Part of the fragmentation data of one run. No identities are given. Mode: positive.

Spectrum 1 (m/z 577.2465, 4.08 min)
#,Product m/z,norm. int. [%]
1,559.233,100
2,516.349,50
3,308.049,25
4,271.094,25
5,245.189,25
6,202.057,50
7,201.126,25
8,200.087,25
9,182.080,50
10,127.099,75

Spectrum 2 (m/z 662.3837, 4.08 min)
#,Product m/z,norm. int. [%]
1,591.358,28
2,577.237,56
3,577.116,42
4,494.294,100
5,379.083,14
6,320.049,28
7,245.189,14
8,216.979,14
9,184.067,14
10,169.102,14

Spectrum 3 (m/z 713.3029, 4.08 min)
#,Product m/z,norm. int. [%]
1,662.336,7
2,492.153,7
3,387.281,100
4,306.082,7
5,184.077,3
6,152.054,3
7,147.118,3
8,145.100,7
9,130.097,3
10,81.068,3

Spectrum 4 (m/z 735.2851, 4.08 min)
#,Product m/z,norm. int. [%]
1,735.277,100
2,650.161,20
3,604.180,20
4,603.330,20
5,590.193,20
6,544.198,20
7,514.144,20
8,387.289,80
9,349.006,80
10,306.064,20

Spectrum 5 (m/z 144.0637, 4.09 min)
#,Product m/z,norm. int. [%]
1,96.055,67
2,85.068,67
3,83.016,67
4,82.031,67
5,70.070,100
6,69.038,100
7,67.058,100
8,55.021,100
9,43.021,100
10,41.044,67

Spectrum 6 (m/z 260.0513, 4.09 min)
#,Product m/z,norm. int. [%]
1,198.149,6
2,170.156,11
3,98.978,100

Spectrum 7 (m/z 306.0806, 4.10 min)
#,Product m/z,norm. int. [%]
1,174.040,100

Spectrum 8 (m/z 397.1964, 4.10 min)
#,Product m/z,norm. int. [%]
1,379.174,10
2,359.238,25
3,233.127,10
4,225.169,10
5,211.160,10
6,197.136,10
7,173.030,15
8,98.985,100
9,70.067,10
10,60.044,5

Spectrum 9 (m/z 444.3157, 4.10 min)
#,Product m/z,norm. int. [%]
1,341.051,42
2,281.188,56
3,245.183,42
4,183.153,42
5,158.126,28
6,152.056,42
7,130.097,28
8,129.103,56
9,84.083,100
10,72.085,28

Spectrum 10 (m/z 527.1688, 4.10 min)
#,Product m/z,norm. int. [%]
1,306.077,100
2,244.077,19
3,174.038,28

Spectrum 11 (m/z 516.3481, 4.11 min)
#,Product m/z,norm. int. [%]
1,516.342,12
2,457.220,8
3,407.113,8
4,359.235,100
5,358.258,8
6,250.021,12
7,180.102,8
8,158.121,52
9,157.113,8
10,112.089,4

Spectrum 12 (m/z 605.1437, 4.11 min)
#,Product m/z,norm. int. [%]
1,322.054,100
2,284.099,5
3,152.061,15

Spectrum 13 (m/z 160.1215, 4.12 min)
#,Product m/z,norm. int. [%]
1,160.122,12
2,158.119,100
3,112.115,5
4,98.099,13
5,67.057,4
6,58.068,9

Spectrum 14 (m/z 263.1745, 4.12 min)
#,Product m/z,norm. int. [%]
1,263.177,21
2,219.187,5
3,143.054,15
4,141.077,4
5,123.092,4
6,119.018,4
7,111.006,24
8,110.088,5
9,101.011,100
10,83.003,31

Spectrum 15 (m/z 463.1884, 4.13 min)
#,Product m/z,norm. int. [%]
1,390.129,16
2,342.014,27
3,341.012,16
4,244.077,11
5,237.163,11
6,226.070,11
7,180.099,100
8,147.067,11
9,127.101,11
10,73.048,11

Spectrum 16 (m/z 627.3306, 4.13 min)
#,Product m/z,norm. int. [%]
1,627.322,100
2,350.181,74
3,344.143,20
4,260.154,20
5,246.136,14
6,214.109,14
7,204.128,94
8,180.104,14
9,158.119,20
10,154.093,14

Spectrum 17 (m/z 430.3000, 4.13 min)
#,Product m/z,norm. int. [%]
1,430.302,30
2,341.261,22
3,323.240,22
4,242.190,22
5,129.105,100
6,112.091,15
7,101.110,15
8,86.096,15
9,84.084,47
10,72.085,15

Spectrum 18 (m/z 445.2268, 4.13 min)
#,Product m/z,norm. int. [%]
1,445.226,100
2,361.206,39
3,341.017,26
4,253.003,26
5,227.183,26
6,158.119,39
7,130.102,26
8,112.088,26
9,101.113,26
10,84.083,26

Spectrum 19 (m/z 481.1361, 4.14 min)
#,Product m/z,norm. int. [%]
1,481.136,100
2,445.229,19
3,361.163,10
4,336.205,10
5,302.207,10
6,300.076,10
7,260.072,10
8,224.126,10
9,158.121,10
10,127.036,10

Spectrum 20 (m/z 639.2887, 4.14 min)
#,Product m/z,norm. int. [%]
1,621.262,17
2,550.309,17
3,487.215,26
4,482.129,17
5,449.256,26
6,418.166,100
7,393.221,17
8,356.099,17
9,313.270,81
10,104.109,17

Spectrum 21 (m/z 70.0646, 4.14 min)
#,Product m/z,norm. int. [%]
1,70.068,100
2,68.053,19
3,53.043,8
4,44.052,8
5,43.236,8
6,43.059,19
7,42.078,8
8,41.043,10

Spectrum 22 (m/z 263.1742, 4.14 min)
#,Product m/z,norm. int. [%]
1,263.172,22
2,219.185,7
3,143.056,9
4,124.101,5
5,119.016,7
6,111.006,31
7,110.085,19
8,101.010,100
9,97.054,4
10,82.998,34

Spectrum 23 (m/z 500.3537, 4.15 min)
#,Product m/z,norm. int. [%]
1,474.180,10
2,455.346,14
3,437.344,10
4,354.248,10
5,130.095,100
6,112.091,24
7,104.110,10
8,91.056,5
9,70.067,19
10,59.055,5

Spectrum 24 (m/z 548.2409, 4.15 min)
#,Product m/z,norm. int. [%]
1,548.241,100
2,455.334,14
3,416.091,5
4,316.150,5
5,283.117,5
6,265.086,5
7,184.073,5
8,158.112,5
9,156.099,5
10,130.097,9

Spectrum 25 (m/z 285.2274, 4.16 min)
#,Product m/z,norm. int. [%]
1,267.209,6
2,178.073,6
3,170.158,7
4,158.124,7
5,153.062,60
6,152.059,100
7,136.039,6
8,111.039,4
9,59.064,91
10,42.036,4

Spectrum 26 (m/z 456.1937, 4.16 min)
#,Product m/z,norm. int. [%]
1,352.085,67
2,317.017,100
3,269.117,100
4,253.020,67
5,251.102,67
6,144.042,67
7,133.092,67
8,130.097,67
9,128.084,67
10,103.041,67

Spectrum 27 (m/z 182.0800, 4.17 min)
#,Product m/z,norm. int. [%]
1,120.046,6
2,104.108,18
3,60.084,85
4,59.074,5
5,58.068,100
6,44.054,4

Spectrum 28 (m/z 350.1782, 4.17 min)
#,Product m/z,norm. int. [%]
1,350.173,100
2,332.171,11
3,230.073,16
4,170.053,11
5,151.083,5
6,141.046,5
7,124.048,11
8,98.976,5
9,71.062,5
10,43.031,5

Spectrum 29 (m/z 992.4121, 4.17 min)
#,Product m/z,norm. int. [%]
1,992.408,100
2,974.367,40
3,714.093,20
4,709.220,20
5,687.268,20
6,177.116,20
7,140.031,40
8,133.092,40
9,104.105,20
10,89.063,20

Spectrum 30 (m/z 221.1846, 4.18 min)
#,Product m/z,norm. int. [%]
1,104.109,100
2,60.083,3

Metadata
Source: Haliotis discus hannai
Acquired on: ABI Sciex 5600 TripleTOF
Run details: acclimation: 30 °C for 62 days; method: positive ion mode, HILIC; material: hepatopancreas; treatment: 31 °C acute heat for 3 hours; heat exposure: group H exposure to 31°C for 3hours; chromatography: HILIC; Acquity UPLC BEH Amide (100 x 2.1mm, 1.7µm)
Dataset: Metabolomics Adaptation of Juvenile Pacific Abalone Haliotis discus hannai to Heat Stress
